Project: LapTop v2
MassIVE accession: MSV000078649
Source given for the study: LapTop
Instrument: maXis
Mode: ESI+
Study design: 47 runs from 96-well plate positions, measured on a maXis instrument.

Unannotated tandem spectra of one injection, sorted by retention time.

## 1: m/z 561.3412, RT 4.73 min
peak_mz:
105.0806, 117.0704, 121.0651, 125.0965, 134.0397, 134.8375, 137.0989, 143.1095, 171.1026, 191.1057, 208.1030, 227.1295, 228.1278, 233.0809, 247.1284, 255.1133, 255.1673, 277.1735, 307.1466, 307.1941, 355.1893, 361.2112, 361.2454, 363.2281, 377.2164, 404.1903, 415.2337, 417.2363, 447.2618, 465.2809, 522.6808, 543.3317, 544.3262, 559.2351, 559.3232, 561.3382
rel. int.:
13, 17, 14, 29, 13, 13, 16, 16, 38, 14, 15, 24, 14, 14, 15, 14, 13, 14, 20, 17, 14, 17, 16, 18, 13, 13, 19, 13, 20, 16, 14, 13, 13, 18, 52, 100

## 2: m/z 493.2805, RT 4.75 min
peak_mz:
81.0495, 107.0486, 107.0835, 121.0628, 123.0826, 131.0839, 137.1075, 144.9805, 145.1148, 147.0470, 147.1193, 149.0941, 153.0905, 159.1116, 161.0941, 171.1144, 176.1091, 176.8884, 177.1256, 203.1055, 208.1055, 211.0589, 223.1324, 249.0971, 261.1482, 267.1270, 268.1159, 288.1941, 307.1578, 333.1478, 342.1621, 433.2440, 447.3923, 449.3012, 458.2460, 491.2988
rel. int.:
42, 43, 44, 44, 44, 45, 40, 41, 38, 43, 49, 40, 42, 52, 60, 38, 79, 41, 59, 38, 42, 41, 61, 52, 45, 38, 40, 39, 46, 40, 42, 56, 43, 39, 44, 100

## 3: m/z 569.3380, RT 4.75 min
peak_mz:
73.9902, 97.0300, 101.0671, 121.1004, 125.0970, 133.1157, 147.1199, 173.1317, 174.1039, 175.1129, 184.0625, 184.1040, 191.1449, 234.1913, 237.1096, 245.1360, 251.1259, 252.1363, 267.1644, 284.1674, 287.1654, 289.1469, 291.1175, 331.1783, 336.1877, 337.2509, 349.1992, 351.1765, 395.2104, 409.1890, 481.9359, 505.2836, 549.2836, 566.3800, 567.2791, 567.3225
rel. int.:
50, 79, 45, 45, 81, 60, 45, 47, 50, 74, 50, 46, 46, 55, 49, 100, 55, 55, 66, 45, 57, 70, 46, 51, 65, 49, 55, 57, 52, 61, 50, 46, 59, 84, 87, 66

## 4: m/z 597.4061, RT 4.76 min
peak_mz:
123.0808, 132.0921, 134.0650, 145.1017, 153.0902, 157.1054, 162.1066, 165.1039, 170.1100, 175.0788, 177.0683, 189.1322, 207.1386, 211.0900, 223.1324, 224.0750, 245.1374, 277.1891, 280.1491, 327.1967, 337.2083, 353.2294, 377.1936, 379.2037, 389.1996, 394.1465, 409.2082, 409.2541, 410.2566, 411.2609, 415.2184, 417.2063, 422.9080, 537.3080, 583.3280, 595.3345
rel. int.:
42, 36, 31, 51, 31, 32, 31, 33, 30, 34, 32, 33, 36, 41, 33, 34, 30, 32, 31, 32, 40, 49, 34, 51, 35, 35, 62, 60, 50, 39, 38, 34, 31, 53, 36, 100

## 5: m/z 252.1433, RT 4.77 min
peak_mz:
55.0376, 73.9952, 82.8949, 99.0204, 105.0418, 105.0642, 106.0490, 106.0670, 107.0712, 112.0371, 113.1534, 116.9327, 119.0843, 131.0829, 132.0431, 133.0543, 134.0599, 135.0754, 145.1027, 150.0552, 151.0539, 152.0692, 163.0447, 169.0640, 177.0710, 178.0510, 178.0886, 179.0239, 179.0530, 191.0432, 193.1986, 196.0597, 197.0655, 224.0908, 235.0900, 237.0484
rel. int.:
8, 6, 8, 8, 7, 7, 6, 7, 6, 7, 8, 9, 7, 7, 10, 7, 25, 7, 8, 58, 13, 6, 7, 9, 7, 49, 10, 6, 8, 8, 7, 100, 17, 32, 8, 6

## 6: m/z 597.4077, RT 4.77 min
peak_mz:
95.0830, 105.0683, 109.0647, 151.0209, 153.0265, 154.0935, 166.1239, 167.0839, 183.0937, 190.0550, 198.0687, 203.1511, 204.1144, 213.7515, 214.1208, 216.1100, 227.1245, 237.1556, 238.1379, 249.1458, 251.1300, 267.1292, 269.1003, 273.1591, 293.1712, 353.2099, 353.2362, 357.1680, 379.2447, 393.2351, 407.2444, 409.2550, 409.3017, 487.2722, 594.3475, 595.3503
rel. int.:
42, 32, 38, 28, 29, 29, 30, 29, 33, 33, 30, 32, 45, 29, 49, 42, 37, 29, 33, 44, 29, 43, 32, 30, 35, 32, 40, 30, 31, 35, 59, 90, 30, 34, 52, 100

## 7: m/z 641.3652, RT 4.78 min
peak_mz:
93.0713, 107.0856, 121.0650, 137.0959, 145.1003, 157.1233, 165.0909, 171.0979, 210.9350, 225.1091, 231.1339, 236.1522, 259.1525, 264.1647, 275.1637, 277.1815, 335.2150, 351.2110, 365.2195, 369.2217, 373.1940, 375.2146, 381.2213, 394.1663, 398.2458, 403.2032, 417.2307, 439.2248, 441.2108, 452.2164, 525.3207, 623.2988, 623.3411, 638.3875, 639.2951, 639.3254
rel. int.:
17, 24, 18, 23, 24, 19, 19, 31, 17, 22, 17, 18, 17, 18, 27, 20, 35, 24, 17, 21, 17, 19, 17, 17, 23, 18, 17, 27, 17, 22, 21, 17, 17, 30, 100, 63

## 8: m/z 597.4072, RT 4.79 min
peak_mz:
107.0836, 121.1022, 123.0466, 147.1025, 163.1049, 216.1259, 221.1184, 222.0970, 223.0819, 229.1158, 267.1297, 267.1418, 267.1541, 269.1385, 287.1588, 309.1453, 335.2216, 336.1746, 361.2828, 369.1933, 371.7040, 380.2484, 395.1996, 401.2849, 407.1965, 409.1971, 427.2360, 430.2516, 436.2302, 449.1860, 521.3494, 541.5421, 555.3284, 579.3452, 594.3717, 595.3319
rel. int.:
34, 47, 56, 26, 36, 26, 29, 34, 61, 26, 39, 29, 41, 28, 33, 27, 68, 28, 26, 26, 27, 26, 37, 27, 29, 31, 32, 26, 42, 26, 27, 27, 28, 43, 45, 100

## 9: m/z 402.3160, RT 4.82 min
peak_mz:
95.0131, 97.0639, 102.0532, 103.9603, 107.0856, 116.0689, 118.0665, 118.1378, 127.9945, 131.0508, 132.0464, 132.0830, 135.0789, 137.0702, 143.0451, 158.1171, 165.0670, 165.1053, 167.1069, 168.9112, 174.0743, 175.0787, 176.0694, 188.1217, 229.0676, 230.1402, 231.1410, 255.2401, 285.0698, 286.2030, 295.0877, 303.1040, 319.1747, 323.1768, 342.2682, 386.2862
rel. int.:
12, 13, 37, 13, 11, 21, 12, 12, 10, 11, 14, 12, 11, 14, 11, 23, 10, 13, 13, 11, 82, 12, 14, 11, 11, 100, 23, 13, 13, 27, 11, 11, 11, 11, 19, 15

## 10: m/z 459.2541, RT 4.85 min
peak_mz:
77.0766, 93.0658, 95.0868, 98.9511, 105.0866, 121.1000, 131.0497, 141.0897, 147.1072, 159.0800, 177.1635, 181.0626, 199.0777, 203.1410, 207.0788, 209.0431, 222.0625, 223.0707, 227.0345, 230.2471, 235.0781, 237.9799, 247.1406, 259.1755, 277.1483, 280.0159, 291.1894, 293.0927, 319.0859, 332.1177, 346.1758, 407.2675, 434.3363, 443.2700, 444.2934, 457.2732
rel. int.:
22, 20, 19, 18, 18, 20, 23, 23, 23, 22, 19, 29, 19, 20, 47, 30, 33, 35, 24, 100, 37, 20, 20, 20, 20, 21, 28, 19, 22, 20, 19, 20, 24, 21, 21, 30

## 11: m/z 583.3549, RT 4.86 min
peak_mz:
95.0855, 117.0726, 125.0956, 133.1020, 139.0775, 149.0941, 153.0914, 157.0841, 160.1227, 162.0509, 163.0803, 171.1026, 177.1008, 183.1018, 185.0876, 191.0652, 197.1216, 211.0961, 213.1141, 227.1266, 227.1543, 249.1012, 345.1881, 345.2135, 371.1790, 381.1851, 383.2037, 387.2381, 395.2022, 409.2245, 424.2014, 426.2107, 437.2151, 580.3399, 580.3807, 581.3294
rel. int.:
33, 26, 59, 31, 29, 35, 33, 30, 33, 25, 27, 29, 25, 29, 42, 34, 34, 57, 42, 46, 26, 25, 31, 37, 29, 33, 35, 27, 51, 100, 29, 32, 70, 33, 29, 68

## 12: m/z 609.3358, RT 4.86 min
peak_mz:
59.0257, 96.0550, 147.0808, 161.0980, 175.1096, 184.0744, 191.1065, 204.8595, 209.0779, 209.1253, 211.0737, 223.1279, 227.1374, 249.0545, 267.1606, 295.1921, 307.1544, 321.1664, 351.2150, 354.2176, 367.2072, 388.2157, 393.1742, 393.1980, 413.2152, 421.1797, 422.1833, 423.2015, 427.2196, 435.1924, 493.2428, 499.5029, 563.3591, 605.3387, 606.3326, 607.3728
rel. int.:
27, 32, 27, 35, 32, 27, 38, 27, 74, 43, 27, 28, 43, 28, 46, 31, 27, 27, 35, 27, 27, 31, 30, 37, 34, 94, 44, 68, 33, 45, 32, 29, 31, 30, 38, 100

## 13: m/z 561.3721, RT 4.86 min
peak_mz:
97.1011, 107.0852, 125.0946, 139.0748, 153.0901, 157.0839, 166.0983, 171.1006, 172.1038, 175.0985, 206.0956, 213.1137, 227.1278, 228.1284, 231.1257, 232.1259, 245.1400, 277.1787, 305.1706, 320.1334, 334.2106, 335.1789, 337.2061, 355.2123, 356.2185, 359.2261, 364.2140, 369.2264, 373.2224, 387.2338, 401.2202, 505.3125, 525.3024, 543.3184, 544.3154, 559.3228
rel. int.:
31, 43, 57, 21, 35, 62, 23, 100, 20, 21, 20, 85, 81, 19, 26, 25, 40, 20, 19, 28, 21, 30, 22, 66, 24, 27, 19, 57, 31, 49, 27, 26, 24, 52, 47, 65

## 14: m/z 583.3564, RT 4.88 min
peak_mz:
91.0555, 97.1028, 99.0461, 107.0847, 125.0926, 133.0997, 153.0866, 167.0636, 171.1076, 175.1071, 183.0955, 197.0756, 211.0935, 212.2394, 213.1112, 228.9502, 249.1108, 261.1107, 267.1519, 277.1899, 281.1598, 309.1404, 323.1497, 395.2031, 396.2103, 396.7166, 409.2200, 423.1974, 424.1955, 424.2257, 427.2373, 437.2110, 521.3127, 580.3073, 581.3233, 581.3910
rel. int.:
18, 18, 22, 30, 17, 18, 25, 23, 28, 18, 27, 52, 18, 17, 26, 19, 19, 31, 27, 21, 19, 18, 18, 100, 21, 21, 56, 77, 31, 23, 20, 75, 28, 18, 48, 18

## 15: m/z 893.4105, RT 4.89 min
peak_mz:
109.1138, 117.0347, 137.0586, 145.0296, 146.0335, 151.0758, 151.8039, 167.1107, 169.0999, 177.0549, 177.0919, 178.0577, 187.0733, 188.0807, 191.1063, 202.0569, 203.1051, 205.0435, 214.1615, 239.0395, 240.1136, 247.0571, 279.2165, 297.1013, 333.1826, 341.1842, 351.1530, 355.1138, 375.1104, 435.2360, 452.2803, 505.2719, 509.3188, 527.3205, 609.3450, 891.5828
rel. int.:
8, 10, 13, 33, 8, 11, 8, 9, 9, 100, 17, 12, 9, 8, 9, 12, 12, 13, 10, 8, 8, 14, 11, 13, 8, 8, 8, 11, 8, 8, 8, 9, 13, 9, 8, 13

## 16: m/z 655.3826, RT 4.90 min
peak_mz:
93.0775, 119.0819, 125.0975, 131.1112, 132.0464, 135.0831, 136.9864, 159.1176, 163.0735, 171.1035, 176.8566, 183.0828, 185.0669, 191.1026, 192.0394, 193.0993, 201.1348, 227.1284, 249.1531, 333.1440, 342.1841, 361.2089, 373.1991, 405.2250, 409.2134, 437.2167, 438.2177, 455.2327, 457.2344, 465.2419, 467.2278, 493.2362, 583.3517, 609.3268, 652.3746, 653.3450
rel. int.:
18, 21, 33, 17, 16, 25, 18, 39, 17, 25, 19, 16, 16, 17, 17, 16, 18, 19, 21, 20, 16, 20, 23, 17, 20, 38, 24, 22, 16, 28, 27, 22, 18, 33, 24, 100

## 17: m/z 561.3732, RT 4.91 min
peak_mz:
111.0437, 121.0643, 125.0944, 131.0918, 147.0775, 151.0795, 153.0936, 157.0856, 163.0726, 165.1334, 171.1006, 227.1256, 228.1362, 249.1485, 279.1836, 319.1911, 323.1422, 323.1782, 343.1890, 353.1963, 361.1965, 361.2406, 365.2451, 373.2138, 385.2183, 390.2397, 415.2370, 421.2505, 463.2749, 503.3062, 541.3172, 543.3215, 545.3058, 547.3405, 559.2250, 559.3165
rel. int.:
44, 24, 46, 29, 23, 25, 25, 42, 26, 22, 39, 43, 24, 25, 23, 23, 28, 21, 27, 23, 29, 25, 33, 33, 23, 23, 23, 23, 25, 33, 24, 40, 31, 23, 52, 100

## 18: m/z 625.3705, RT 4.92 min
peak_mz:
107.0859, 110.0651, 119.0820, 131.0840, 139.1130, 143.0546, 145.1050, 149.0989, 154.0984, 157.0674, 157.1048, 158.0758, 211.0939, 221.0903, 227.1266, 229.0856, 235.0441, 263.1217, 265.0412, 269.1523, 277.1648, 309.1684, 324.2501, 347.1735, 351.1834, 387.2991, 411.2809, 418.7591, 436.1949, 437.2119, 469.2426, 485.2197, 505.2655, 589.2743, 622.4120, 623.3293
rel. int.:
56, 58, 61, 62, 57, 58, 66, 61, 62, 58, 58, 58, 76, 76, 85, 64, 63, 67, 75, 66, 63, 57, 60, 62, 72, 63, 60, 60, 69, 99, 86, 57, 62, 73, 91, 100

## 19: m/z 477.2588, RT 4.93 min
peak_mz:
97.0682, 99.0462, 105.0671, 110.0590, 125.0981, 128.9706, 137.0622, 145.1010, 156.0821, 162.1294, 163.1148, 167.1250, 181.1160, 193.1600, 207.0987, 224.1612, 235.1449, 246.1445, 261.1868, 289.1537, 291.1896, 305.1399, 317.1704, 319.1500, 321.1710, 333.1776, 361.1998, 389.2007, 405.1961, 406.1980, 417.2633, 431.2628, 434.2910, 456.9700, 474.3093, 475.2944
rel. int.:
11, 15, 10, 9, 12, 10, 17, 15, 11, 10, 18, 11, 14, 11, 11, 17, 11, 11, 10, 10, 12, 20, 22, 10, 10, 26, 13, 15, 100, 26, 15, 11, 12, 11, 12, 28

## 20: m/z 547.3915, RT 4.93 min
peak_mz:
88.9211, 97.0986, 104.8462, 107.0844, 121.1015, 125.0959, 135.1216, 143.1094, 153.0881, 167.0710, 169.1052, 171.1003, 185.1471, 187.9255, 189.0922, 193.1220, 217.1157, 227.1297, 233.1184, 245.1375, 246.1413, 277.1771, 278.1823, 359.2395, 369.2244, 370.2341, 387.2349, 388.2383, 389.2402, 429.2450, 447.2931, 513.3212, 530.3378, 545.2505, 545.3028, 545.3457
rel. int.:
15, 18, 15, 23, 16, 57, 18, 20, 20, 18, 16, 52, 19, 16, 23, 34, 16, 44, 17, 23, 20, 16, 38, 28, 41, 27, 87, 51, 21, 16, 27, 21, 20, 18, 68, 100

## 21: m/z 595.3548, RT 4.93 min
peak_mz:
46.0276, 107.0825, 135.0777, 137.8630, 145.0950, 171.1308, 173.1345, 175.1118, 189.1323, 204.1486, 207.1011, 209.0787, 209.1309, 227.1254, 249.1110, 264.1034, 276.1727, 293.1671, 351.2055, 363.2226, 365.1352, 365.1863, 377.1642, 377.1981, 377.2318, 379.1926, 387.2197, 394.1888, 405.2216, 407.2013, 409.2173, 434.2260, 539.1846, 575.3524, 592.3578, 593.3285
rel. int.:
33, 46, 35, 35, 35, 35, 74, 40, 35, 38, 37, 38, 56, 46, 45, 42, 38, 49, 60, 36, 40, 42, 36, 50, 44, 36, 37, 41, 40, 44, 35, 37, 36, 58, 51, 100

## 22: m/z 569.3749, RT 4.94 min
peak_mz:
83.9775, 95.0849, 111.0825, 115.0586, 123.0797, 131.0857, 137.0656, 146.0720, 152.0834, 153.0913, 155.0801, 164.0849, 171.1040, 189.0749, 208.1033, 209.1152, 211.0945, 211.1285, 212.1266, 225.1056, 227.1277, 245.1391, 261.1072, 265.2000, 273.1440, 307.1838, 319.1571, 335.2141, 359.2389, 381.2265, 409.2150, 410.2225, 427.2771, 566.3694, 567.2831, 567.3499
rel. int.:
28, 55, 33, 25, 26, 29, 33, 28, 25, 34, 28, 27, 44, 25, 27, 34, 31, 51, 28, 28, 100, 25, 32, 25, 46, 28, 34, 29, 50, 34, 100, 33, 30, 25, 73, 87

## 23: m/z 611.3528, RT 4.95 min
peak_mz:
97.1020, 105.0669, 111.0814, 119.0853, 125.0958, 157.0835, 163.1108, 165.0875, 171.1015, 175.0920, 185.1308, 189.1126, 197.0799, 199.0677, 211.0921, 211.1202, 212.0951, 213.1120, 217.0656, 227.1267, 229.1197, 249.1151, 369.1359, 401.2122, 423.1982, 424.2003, 425.2001, 426.2024, 437.2137, 438.2145, 593.2908, 609.3062, 609.3264, 609.3411, 609.3596, 609.3778
rel. int.:
11, 6, 5, 5, 13, 6, 6, 6, 20, 6, 6, 5, 18, 5, 34, 10, 9, 13, 6, 30, 7, 11, 7, 9, 100, 21, 6, 7, 42, 13, 5, 6, 9, 8, 7, 9

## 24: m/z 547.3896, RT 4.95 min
peak_mz:
97.0994, 108.0560, 125.0956, 145.0992, 151.1117, 161.0904, 171.1021, 191.1051, 193.1150, 197.0848, 217.1415, 224.1465, 227.1257, 229.1366, 245.1372, 267.1578, 279.1547, 291.1183, 293.2080, 305.1721, 307.1809, 331.1872, 359.2448, 369.2283, 387.2383, 388.2292, 389.1919, 391.1990, 410.7651, 431.2802, 475.2713, 502.3066, 529.2904, 529.3536, 545.3005, 545.3428
rel. int.:
48, 35, 80, 35, 40, 39, 43, 42, 89, 42, 46, 33, 65, 28, 34, 39, 35, 31, 30, 40, 35, 30, 43, 31, 52, 34, 38, 36, 29, 33, 37, 28, 29, 34, 60, 100

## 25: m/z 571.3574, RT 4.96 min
peak_mz:
107.0873, 119.0843, 124.0892, 125.0942, 143.0880, 147.0789, 157.0870, 165.1335, 171.0990, 191.1045, 205.7941, 211.0960, 213.1111, 223.1087, 226.1845, 227.1277, 229.1622, 245.1439, 249.1033, 261.1090, 293.2115, 319.1874, 333.1631, 335.2163, 336.1672, 383.2284, 385.2170, 388.2458, 397.2115, 409.2176, 417.2357, 515.2982, 568.3333, 569.2306, 569.3252, 569.4045
rel. int.:
32, 27, 17, 36, 35, 17, 26, 16, 37, 28, 17, 19, 17, 16, 18, 71, 16, 20, 20, 26, 19, 18, 19, 20, 19, 20, 18, 18, 20, 40, 16, 17, 20, 17, 100, 17

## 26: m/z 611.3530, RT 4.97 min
peak_mz:
95.0481, 109.0620, 125.0599, 125.0956, 135.0805, 149.0966, 157.0848, 163.0740, 163.1057, 167.1070, 171.1092, 179.0608, 184.0771, 197.0788, 203.1071, 211.0951, 213.1120, 227.1262, 251.0733, 309.1721, 333.1971, 398.2274, 401.2140, 409.2123, 415.2326, 421.1947, 423.1984, 424.2000, 437.2136, 438.2149, 497.2385, 591.2747, 608.3284, 609.3196, 609.3541, 609.3839
rel. int.:
11, 10, 9, 22, 16, 11, 16, 9, 15, 12, 13, 10, 9, 23, 11, 40, 25, 22, 9, 9, 11, 9, 10, 14, 12, 9, 100, 24, 91, 33, 10, 14, 12, 23, 19, 9

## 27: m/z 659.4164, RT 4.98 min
peak_mz:
105.0683, 107.0853, 119.0879, 125.0951, 146.1017, 149.0990, 159.1152, 163.1124, 167.0956, 171.1021, 173.0935, 177.0936, 181.1173, 191.1079, 227.1282, 228.1363, 265.1429, 291.2005, 293.1713, 379.2165, 397.2148, 413.2149, 415.2272, 417.2207, 417.2671, 419.2113, 435.2315, 451.2831, 453.2443, 455.2925, 471.2511, 477.2878, 515.2830, 545.3016, 657.3173, 657.3766
rel. int.:
30, 49, 32, 51, 32, 32, 31, 51, 32, 62, 31, 30, 37, 30, 100, 29, 55, 49, 29, 30, 42, 28, 53, 31, 34, 29, 63, 36, 33, 33, 30, 38, 28, 29, 47, 56

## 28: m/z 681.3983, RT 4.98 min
peak_mz:
121.1022, 123.0753, 135.1147, 149.0978, 149.1306, 170.1126, 179.0692, 181.1187, 184.0739, 185.1291, 187.1180, 191.1078, 201.0492, 209.0791, 211.0946, 227.1297, 248.9604, 263.1629, 283.1541, 307.1110, 321.1406, 359.2080, 364.1973, 371.1790, 433.2597, 437.2209, 438.2220, 485.2814, 493.2380, 494.2401, 528.3104, 552.3267, 677.4094, 678.3874, 679.3427, 679.4470
rel. int.:
49, 29, 33, 37, 43, 44, 36, 64, 100, 42, 31, 38, 29, 32, 52, 33, 29, 28, 28, 30, 32, 34, 31, 29, 41, 39, 33, 29, 75, 29, 28, 41, 35, 57, 41, 64

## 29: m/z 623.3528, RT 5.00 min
peak_mz:
91.9200, 119.0973, 120.8835, 123.0807, 125.0964, 149.0929, 153.0880, 171.0992, 197.1518, 209.0779, 210.0805, 211.0935, 227.0616, 227.1243, 233.1032, 247.1720, 249.1109, 249.1612, 293.0691, 324.1500, 334.2043, 337.2362, 357.9098, 367.2052, 415.2137, 415.2368, 435.1954, 436.1940, 437.2116, 438.2180, 465.2111, 602.3607, 603.3822, 620.3893, 621.2865, 621.3914
rel. int.:
10, 10, 10, 13, 19, 16, 14, 16, 13, 76, 17, 32, 14, 26, 12, 10, 12, 10, 10, 11, 12, 24, 10, 16, 11, 18, 100, 13, 76, 26, 16, 12, 15, 19, 18, 33

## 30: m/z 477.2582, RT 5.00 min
peak_mz:
65.0222, 99.0446, 105.0479, 119.0875, 123.0819, 129.0293, 142.0717, 152.1079, 161.0980, 163.1141, 170.0400, 175.1209, 183.1098, 188.1463, 189.1268, 189.1651, 205.1205, 214.1093, 217.1183, 236.9811, 245.0678, 261.1113, 280.1791, 283.0805, 307.1663, 333.1813, 334.1916, 405.2001, 406.2017, 433.2166, 434.2288, 434.2992, 457.3251, 474.2790, 475.2532, 475.2911
rel. int.:
14, 21, 22, 16, 15, 19, 24, 14, 16, 24, 14, 16, 16, 14, 19, 14, 21, 15, 15, 14, 15, 18, 15, 15, 19, 39, 18, 100, 33, 16, 15, 18, 18, 17, 34, 31

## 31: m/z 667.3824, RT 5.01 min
peak_mz:
119.0665, 119.0850, 123.0813, 147.1290, 149.0945, 157.1173, 175.0762, 187.1412, 211.0924, 213.1343, 229.1654, 251.1271, 251.1552, 267.1261, 303.0973, 309.1511, 327.0601, 337.2473, 351.1716, 353.1964, 423.2101, 437.2141, 467.3194, 479.2289, 491.2617, 493.2368, 494.2372, 552.3593, 618.3566, 623.3192, 625.2914, 652.3832, 663.3892, 664.3004, 664.4084, 665.3296
rel. int.:
50, 44, 71, 49, 68, 46, 55, 50, 52, 44, 44, 95, 46, 100, 54, 47, 47, 59, 64, 79, 50, 53, 53, 59, 59, 54, 90, 51, 50, 51, 49, 59, 52, 46, 65, 88

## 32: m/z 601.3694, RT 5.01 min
peak_mz:
97.1022, 105.0694, 119.0838, 123.0422, 123.0804, 125.0962, 127.1209, 141.0756, 149.0936, 151.0739, 153.0882, 167.1036, 171.1023, 181.1205, 189.1243, 203.1071, 227.1273, 228.1307, 243.1232, 245.1413, 383.1505, 397.2236, 398.2284, 410.2223, 413.2161, 414.2210, 415.2328, 437.2137, 438.2203, 541.3172, 565.3141, 583.3047, 597.3469, 598.3288, 599.3351, 601.3615
rel. int.:
20, 21, 13, 12, 23, 51, 13, 12, 14, 20, 28, 12, 43, 12, 13, 13, 100, 27, 12, 11, 11, 22, 17, 18, 37, 21, 12, 16, 12, 11, 10, 23, 11, 68, 44, 31

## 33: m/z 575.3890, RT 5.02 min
peak_mz:
97.1017, 98.1033, 107.0864, 108.0915, 109.0993, 117.0681, 125.0964, 126.0986, 135.0799, 153.0909, 154.0973, 159.1154, 161.1399, 167.0840, 171.1016, 172.1063, 189.1117, 227.1273, 228.1282, 245.1377, 246.1425, 249.1850, 259.1697, 277.1809, 293.2094, 305.1714, 369.2266, 370.2312, 387.2373, 388.2389, 397.2207, 415.2298, 416.2405, 539.3210, 557.3316, 558.3414
rel. int.:
22, 6, 21, 7, 19, 7, 62, 9, 11, 44, 9, 6, 6, 7, 80, 11, 11, 100, 22, 36, 7, 7, 7, 9, 10, 6, 38, 21, 56, 15, 9, 28, 14, 17, 30, 9

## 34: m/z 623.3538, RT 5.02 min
peak_mz:
85.8835, 88.9811, 98.9553, 121.0870, 123.0798, 125.0963, 130.0728, 151.0724, 153.0919, 161.9447, 204.1089, 209.0810, 209.1340, 211.0966, 221.1291, 225.1064, 227.1263, 250.1009, 279.1750, 309.1094, 335.2239, 346.2170, 396.2480, 435.1979, 436.2017, 437.2154, 438.2177, 453.2076, 474.2405, 475.2457, 509.2299, 511.2513, 553.3184, 620.3408, 621.3491, 621.3931
rel. int.:
22, 23, 29, 24, 30, 26, 25, 36, 22, 22, 22, 78, 27, 25, 27, 32, 50, 30, 22, 21, 29, 21, 24, 51, 37, 69, 34, 29, 23, 22, 22, 41, 25, 43, 100, 94

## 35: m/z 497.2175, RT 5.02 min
peak_mz:
91.0527, 110.1133, 111.0410, 121.0257, 121.0717, 123.1174, 135.1125, 136.1059, 138.9861, 148.1270, 149.0660, 151.1237, 155.0257, 175.1447, 181.0492, 183.0131, 189.0887, 218.1115, 233.0797, 239.0983, 251.0956, 251.1292, 251.1712, 255.1325, 261.1080, 277.0787, 322.1806, 354.2478, 373.1857, 375.1433, 381.0907, 383.1081, 393.1172, 397.2918, 494.3228, 495.2659
rel. int.:
35, 37, 34, 33, 37, 37, 39, 34, 35, 34, 32, 42, 32, 37, 33, 33, 48, 42, 99, 32, 34, 37, 34, 34, 52, 52, 34, 54, 50, 45, 100, 47, 35, 34, 50, 57

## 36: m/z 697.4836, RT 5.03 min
peak_mz:
105.0721, 121.1023, 142.0775, 151.1164, 159.0811, 159.1058, 184.0734, 188.1301, 193.1214, 209.1158, 227.1348, 239.1742, 243.0999, 280.1594, 299.1717, 318.3018, 335.1875, 337.2268, 338.1919, 349.1967, 351.1907, 395.2149, 417.2718, 469.2649, 491.3080, 492.3049, 493.3254, 495.3033, 496.3129, 509.3207, 510.3291, 511.3285, 641.3011, 663.4470, 693.4650, 695.3781
rel. int.:
19, 14, 16, 15, 23, 16, 21, 15, 21, 20, 22, 15, 15, 14, 16, 20, 18, 17, 15, 16, 15, 15, 19, 15, 30, 21, 19, 20, 21, 100, 30, 16, 17, 20, 19, 38

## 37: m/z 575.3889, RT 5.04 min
peak_mz:
93.0707, 97.1009, 109.0651, 109.1003, 117.0689, 121.1018, 125.0971, 126.1038, 135.0798, 143.1096, 153.0889, 154.0888, 171.0998, 193.1254, 227.1287, 228.1288, 229.1473, 245.1377, 246.1389, 293.2143, 309.1712, 335.1986, 363.2151, 369.2278, 387.2364, 388.2400, 397.2135, 399.2339, 415.2328, 416.2346, 417.2282, 539.3149, 540.3290, 557.3297, 558.3201, 573.3162
rel. int.:
14, 16, 10, 11, 9, 10, 42, 11, 12, 9, 16, 9, 89, 10, 100, 12, 21, 39, 10, 11, 10, 15, 14, 20, 41, 19, 12, 15, 21, 11, 12, 20, 12, 11, 13, 17

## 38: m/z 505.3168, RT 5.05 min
peak_mz:
109.1057, 110.0403, 111.0921, 123.0402, 159.0928, 185.1635, 189.1325, 192.0838, 194.7998, 203.1471, 208.1660, 211.0812, 229.1492, 249.1191, 261.1076, 262.1425, 263.1286, 267.1607, 272.0740, 279.1595, 304.9561, 306.1452, 313.1010, 317.1701, 318.1761, 321.1643, 333.1265, 335.1830, 335.2313, 353.2568, 363.2096, 445.2823, 486.3164, 486.3515, 503.2969, 503.3333
rel. int.:
8, 8, 9, 7, 8, 8, 9, 10, 8, 12, 8, 11, 8, 9, 9, 10, 8, 17, 8, 10, 9, 10, 8, 100, 31, 8, 8, 11, 11, 11, 8, 9, 12, 9, 37, 62

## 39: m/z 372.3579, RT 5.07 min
peak_mz:
95.0850, 108.0364, 119.0388, 119.9932, 123.0418, 128.0689, 133.1036, 139.0471, 146.1033, 147.0471, 151.0444, 156.1170, 167.0300, 180.0899, 187.1304, 192.0947, 193.0468, 207.0685, 211.2032, 216.1102, 218.1055, 221.1212, 227.0648, 228.9685, 231.2490, 233.1094, 235.1206, 240.2434, 245.0757, 260.1403, 268.2635, 269.2639, 277.1122, 279.1974, 303.0921, 307.0396
rel. int.:
7, 6, 6, 6, 6, 6, 6, 6, 6, 9, 13, 7, 6, 6, 6, 6, 5, 9, 6, 6, 7, 5, 5, 5, 6, 6, 6, 6, 6, 6, 100, 21, 7, 10, 6, 7

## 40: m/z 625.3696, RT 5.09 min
peak_mz:
97.1016, 107.0844, 109.0997, 125.0644, 125.0974, 135.0792, 157.1025, 171.1001, 193.0836, 211.0936, 212.0971, 227.0564, 227.1260, 228.1307, 337.1635, 415.2305, 437.2139, 438.2182, 439.2235, 622.4020, 623.3275
rel. int.:
8, 5, 5, 3, 13, 4, 3, 6, 5, 44, 6, 3, 20, 5, 3, 13, 100, 31, 6, 4, 4
